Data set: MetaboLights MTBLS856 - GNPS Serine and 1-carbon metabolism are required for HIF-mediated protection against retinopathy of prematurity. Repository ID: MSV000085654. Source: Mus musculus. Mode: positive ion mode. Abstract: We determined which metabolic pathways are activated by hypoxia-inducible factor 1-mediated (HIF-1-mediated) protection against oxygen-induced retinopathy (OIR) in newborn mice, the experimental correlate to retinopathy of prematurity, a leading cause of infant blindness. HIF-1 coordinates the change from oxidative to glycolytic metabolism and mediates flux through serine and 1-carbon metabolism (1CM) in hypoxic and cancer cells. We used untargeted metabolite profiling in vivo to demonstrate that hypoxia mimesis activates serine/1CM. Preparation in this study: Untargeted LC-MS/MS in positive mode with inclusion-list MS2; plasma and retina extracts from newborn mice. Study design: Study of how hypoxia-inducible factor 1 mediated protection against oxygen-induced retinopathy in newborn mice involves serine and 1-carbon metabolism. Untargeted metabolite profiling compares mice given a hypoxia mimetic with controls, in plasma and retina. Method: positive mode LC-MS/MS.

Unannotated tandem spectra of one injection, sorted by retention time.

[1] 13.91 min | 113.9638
1) 72.937		100
2) 90.948		16
3) 113.964		11

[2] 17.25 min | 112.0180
1) 70.942		18
2) 71.940		5
3) 88.004		100
4) 89.002		82
5) 90.001		6
6) 97.009		29
7) 98.007		28

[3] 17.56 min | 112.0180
1) 70.942		17
2) 71.940		4
3) 88.004		100
4) 89.002		74
5) 90.001		5
6) 97.010		31
7) 98.007		29

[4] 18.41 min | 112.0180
1) 70.942		25
2) 78.999		5
3) 84.064		7
4) 88.004		100
5) 89.002		80
6) 90.001		5
7) 94.048		7
8) 95.060		6
9) 97.010		38
10) 98.007		35

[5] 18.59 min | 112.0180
1) 70.942		17
2) 71.940		6
3) 88.004		100
4) 89.002		79
5) 90.001		5
6) 95.060		6
7) 97.009		48
8) 98.007		37

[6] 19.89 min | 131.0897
1) 84.081		100
2) 85.084		16
3) 131.090		5

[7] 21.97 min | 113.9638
1) 72.937		100
2) 90.948		17
3) 110.071		41
4) 113.964		12

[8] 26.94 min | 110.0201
1) 68.982		36
2) 77.999		7
3) 78.999		3
4) 82.014		16
5) 86.993		32
6) 87.004		34
7) 88.004		100
8) 97.010		37
9) 100.024		16
10) 105.003		13

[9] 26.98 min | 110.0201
1) 68.982		68
2) 69.983		5
3) 77.999		5
4) 78.999		4
5) 82.014		34
6) 86.993		71
7) 87.004		23
8) 88.004		100
9) 97.009		37
10) 100.024		45
11) 105.003		34

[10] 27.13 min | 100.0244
1) 57.935		9
2) 58.933		8
3) 59.931		7
4) 88.004		100
5) 89.002		72
6) 97.009		29
7) 98.007		12

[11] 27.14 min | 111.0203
1) 68.982		100
2) 69.983		43
3) 70.942		4
4) 70.980		26
5) 82.014		45
6) 83.014		20
7) 84.011		14
8) 86.993		80
9) 87.994		36
10) 88.004		55
11) 88.990		22
12) 89.002		10
13) 97.010		13
14) 100.024		50
15) 101.025		20
16) 102.022		14
17) 105.003		29
18) 106.004		13
19) 107.001		8

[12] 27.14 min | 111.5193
1) 68.982		18
2) 69.983		68
3) 70.942		13
4) 70.980		81
5) 82.014		4
6) 83.014		38
7) 84.011		45
8) 86.993		12
9) 87.994		52
10) 88.004		100
11) 88.990		65
12) 89.002		39
13) 97.009		29
14) 98.007		10
15) 100.024		4
16) 101.025		28
17) 102.022		47
18) 106.004		24
19) 107.001		24

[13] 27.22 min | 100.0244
1) 57.935		12
2) 59.930		8
3) 82.014		6
4) 83.086		6
5) 88.004		100
6) 89.002		69
7) 97.010		37
8) 98.007		13
9) 100.024		7

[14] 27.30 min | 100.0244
1) 57.935		23
2) 59.930		6
3) 82.014		7
4) 88.004		100
5) 89.002		59
6) 97.010		36
7) 98.007		28

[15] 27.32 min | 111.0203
1) 68.982		91
2) 69.983		35
3) 70.942		5
4) 70.980		20
5) 82.014		46
6) 83.015		16
7) 84.011		6
8) 86.993		95
9) 87.994		33
10) 88.004		100
11) 88.990		22
12) 89.002		17
13) 97.010		40
14) 98.007		5
15) 100.024		55
16) 101.025		21
17) 102.022		17
18) 105.003		47
19) 106.004		18
20) 107.001		6

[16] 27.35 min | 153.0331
1) 66.933		4
2) 68.982		37
3) 69.983		7
4) 82.014		57
5) 83.014		9
6) 84.011		3
7) 84.944		5
8) 86.993		37
9) 87.994		7
10) 100.024		59
11) 101.025		10
12) 102.022		5
13) 105.003		16
14) 107.960		92
15) 108.961		7
16) 110.009		41
17) 111.009		7
18) 118.035		10
19) 128.019		100
20) 129.020		27
21) 130.017		7
22) 146.030		9

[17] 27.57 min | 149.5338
1) 56.965		10
2) 57.034		4
3) 71.952		4
4) 98.975		100
5) 105.963		49
6) 112.991		6
7) 114.954		5
8) 116.986		53
9) 123.959		32
10) 131.001		3
11) 132.964		65
12) 133.962		4
13) 134.996		17
14) 141.970		62
